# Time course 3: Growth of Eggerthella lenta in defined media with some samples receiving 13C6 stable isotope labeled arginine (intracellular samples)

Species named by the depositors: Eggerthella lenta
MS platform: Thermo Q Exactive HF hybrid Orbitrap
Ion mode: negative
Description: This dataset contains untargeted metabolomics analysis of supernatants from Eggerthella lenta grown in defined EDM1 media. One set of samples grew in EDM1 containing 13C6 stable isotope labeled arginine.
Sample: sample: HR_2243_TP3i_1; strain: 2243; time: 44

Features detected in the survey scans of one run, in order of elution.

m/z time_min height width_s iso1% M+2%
295.8719 9.28 2.3e4 12 - -
472.8157 9.28 2.1e4 5 - -
96.7013 9.29 4.5e4 8 - -
97.2391 9.29 4.5e4 8 - -
123.0088 9.29 2.6e4 61 - -
195.7153 9.29 2.4e4 6 - -
194.1824 9.29 2.2e4 12 - -
116.9959 9.29 2.0e4 24 - -
99.0089 9.30 3.6e4 102 - -
178.0510 9.30 2.5e4 18 - -
143.0542 9.30 1.7e4 8 - -
608.9204 9.31 2.0e4 4 - -
606.9718 9.31 1.8e4 4 - -
508.9946 9.32 4.4e4 7 - -
96.9534 9.33 2.0e5 11 - -
293.0150 9.33 7.8e4 5 - -
176.8905 9.33 5.1e4 5 - -
728.7959 9.33 2.7e4 7 - -
357.8359 9.33 2.5e4 12 - -
276.8523 9.33 2.4e4 12 - -
180.8999 9.33 1.9e4 4 - -
117.0422 9.33 1.9e4 31 - -
212.1310 9.33 1.7e4 32 - -
89.0245 9.34 2.0e5 19 - -
115.9207 9.34 2.0e5 4 - -
444.8200 9.34 1.1e5 14 - -
542.7972 9.34 6.7e4 12 - -
706.8144 9.34 5.1e4 12 - -
91.0066 9.34 5.0e4 6 - -
90.9870 9.34 4.3e4 4 - -
139.9750 9.34 2.7e4 4 - -
544.7977 9.34 2.1e4 8 - -
180.9309 9.34 1.7e4 4 - -
439.8179 9.35 2.1e4 8 - -
124.9550 9.35 1.5e4 6 - -
296.8203 9.36 8.3e4 6 - -
335.8748 9.36 5.4e4 6 - -
176.9772 9.36 3.0e4 3 - -
243.8637 9.36 2.6e4 9 - -
343.2141 9.36 2.3e4 3 - -
96.9883 9.37 1.3e5 9 - -
96.9734 9.37 1.2e5 6 - -
446.8209 9.37 3.0e4 12 - -
194.9297 9.37 2.1e4 5 - -
741.9242 9.37 2.0e4 3 - -
118.0298 9.37 1.6e4 29 - -
114.0197 9.37 1.5e4 24 - -
156.0303 9.37 1.5e4 8 - -
564.7790 9.38 2.8e4 6 - -
196.9056 9.38 2.8e4 3 - -
198.9179 9.38 2.5e4 9 - -
188.9332 9.38 1.4e4 5 - -
159.9653 9.39 1.8e5 6 - -
237.8978 9.39 1.7e5 8 - -
96.9666 9.39 7.7e4 8 - -
210.9625 9.39 7.0e4 5 - -
216.8538 9.39 6.2e4 6 - -
532.8421 9.39 5.1e4 5 - -
176.0387 9.39 3.7e4 22 - -
390.8709 9.39 3.2e4 8 - -
161.9137 9.39 3.1e4 4 - -
434.8644 9.39 2.6e4 6 - -
254.9135 9.39 2.3e4 9 - -
98.9491 9.39 2.0e4 24 - -
336.8876 9.39 2.0e4 4 - -
134.8652 9.39 1.9e4 7 - -
185.9474 9.39 1.9e4 6 - -
297.8205 9.39 1.7e4 8 - -
186.9651 9.39 1.5e4 4 - -
193.9078 9.39 1.4e4 6 - -
88.9881 9.40 2.0e4 6 - -
105.9894 9.40 1.7e4 33 - -
473.0557 9.42 2.1e5 3 - -
252.0393 9.42 1.6e5 5 - -
162.0980 9.43 2.1e5 4 - -
135.0299 9.43 1.8e5 16 - -
135.0961 9.43 7.0e4 5 - -
735.3434 9.43 6.3e4 5 - -
271.0816 9.43 5.1e4 5 - -
833.3196 9.43 3.6e4 2 - -
554.2075 9.43 2.5e4 6 - -
253.9877 9.43 2.3e4 6 - -
456.2307 9.43 2.3e4 6 - -
549.1908 9.43 2.2e4 6 - -
133.0337 9.43 2.1e4 5 - -
116.9309 9.43 1.7e4 12 - -
179.8010 9.43 1.6e4 4 - -
381.2386 9.43 1.5e4 5 - -
278.0985 9.43 1.4e4 6 - -
585.3945 9.44 1.2e5 4 - -
131.0826 9.44 1.1e5 4 - -
132.0666 9.44 8.8e4 4 - -
247.1122 9.44 8.7e4 7 - -
539.3887 9.44 7.3e4 4 - -
177.1180 9.44 5.5e4 3 - -
631.3456 9.44 5.4e4 4 - -
160.0823 9.44 5.4e4 4 - -
358.2537 9.44 5.0e4 4 - -
353.2365 9.44 4.7e4 4 - -
636.3628 9.44 4.2e4 4 - -
276.0982 9.44 4.0e4 6 - -
242.1205 9.44 3.9e4 4 - -
451.2139 9.44 3.5e4 5 - -
155.0594 9.44 3.3e4 4 - -
91.0206 9.44 3.1e4 8 - -
215.1014 9.44 2.6e4 3 - -
91.0003 9.44 2.5e4 6 - -
145.0507 9.44 2.2e4 48 - -
178.4514 9.44 1.9e4 4 - -
93.0459 9.44 1.8e4 4 - -
118.9266 9.45 2.9e4 6 - -
61.9976 9.45 1.5e4 6 - -
217.0580 9.47 6.2e4 4 - -
137.0357 9.47 2.4e4 6 - -
202.9291 9.47 1.7e4 5 - -
577.1927 9.48 3.0e4 5 - -
479.2160 9.48 2.1e4 6 - -
116.9048 9.48 2.0e4 6 - -
283.0263 9.48 1.5e4 3 - -
375.0787 9.49 2.1e5 6 - -
653.1882 9.49 8.7e4 4 - -
299.0835 9.49 7.0e4 10 - -
362.8757 9.49 4.8e4 36 - -
278.0856 9.49 3.1e4 16 - -
675.1700 9.49 2.3e4 6 - -
171.9105 9.49 2.1e4 7 - -
377.0268 9.49 1.8e4 4 - -
340.0974 9.49 1.5e4 9 - -
849.1417 9.49 1.5e4 4 - -
473.0558 9.50 2.2e5 6 - -
571.0330 9.50 7.2e4 6 - -
191.0198 9.50 6.5e4 6 - -
197.8951 9.50 6.1e4 4 - -
495.0380 9.50 5.2e4 7 - -
210.9625 9.50 4.3e4 4 - -
237.8978 9.50 3.4e4 4 - -
161.9137 9.50 3.1e4 3 - -
773.1481 9.50 2.0e4 4 - -
207.0148 9.50 1.4e4 4 - -
229.9373 9.51 1.1e5 6 - -
397.0606 9.51 6.0e4 8 - -
309.1514 9.51 3.8e4 4 - -
669.0103 9.51 2.0e4 6 - -
130.0510 9.53 1.6e5 5 - -
233.9301 9.53 6.0e4 6 - -
134.8947 9.53 3.8e4 4 - -
231.8695 9.53 2.4e4 7 - -
91.0076 9.53 1.9e4 7 - -
203.9367 9.53 1.6e4 4 - -
96.9877 9.54 1.1e5 10 - -
593.0152 9.54 3.8e4 6 - -
243.0753 9.54 2.4e4 4 - -
194.9970 9.54 2.3e4 9 - -
165.0193 9.54 1.7e4 7 - -
118.9327 9.54 1.4e4 36 - -
217.0578 9.55 3.4e4 6 - -
390.9007 9.55 3.3e4 22 - -
690.9924 9.55 2.4e4 5 - -
147.0299 9.55 1.8e4 20 - -
132.9235 9.56 2.3e4 12 - -
132.0666 9.58 2.0e5 4 7 -
145.0983 9.58 1.6e5 3 - -
273.2063 9.58 1.4e5 4 - -
179.1053 9.58 6.4e4 4 - -
90.9884 9.58 5.9e4 10 - -
219.0221 9.58 3.8e4 4 - -
160.0823 9.58 3.5e4 5 - -
414.1346 9.58 3.3e4 3 - -
191.0315 9.58 2.7e4 4 - -
321.0386 9.58 2.2e4 4 - -
155.0595 9.58 2.0e4 5 - -
158.0459 9.58 1.7e4 12 - -
182.1048 9.58 1.5e4 5 - -
158.9254 9.58 1.5e4 10 - -
78.9465 9.58 1.4e4 20 - -
84.0092 9.58 1.4e4 7 - -
143.0353 9.58 1.4e4 5 - -
130.0510 9.59 1.9e5 5 - -
111.0200 9.59 1.8e5 44 - -
102.0197 9.59 1.7e5 45 - -
234.0764 9.59 1.2e5 5 - -
142.9751 9.59 9.4e4 10 - -
134.0473 9.59 7.8e4 76 - -
236.0247 9.59 7.5e4 4 - -
282.0298 9.59 6.2e4 5 - -
137.0965 9.59 4.5e4 4 - -
385.9730 9.59 3.7e4 7 - -
132.9463 9.59 3.7e4 16 - -
109.0295 9.59 3.3e4 91 - -
232.0875 9.59 3.2e4 3 - -
196.9509 9.59 3.1e4 17 - -
138.1036 9.59 2.8e4 3 - -
174.9469 9.59 2.5e4 8 - -
254.9136 9.59 2.0e4 8 - -
293.1762 9.59 1.9e4 10 - -
377.1269 9.59 1.9e4 6 - -
322.0300 9.59 1.8e4 4 - -
221.0772 9.59 1.6e4 3 - -
132.0303 9.60 5.7e4 8 - -
284.9161 9.60 5.1e4 21 - -
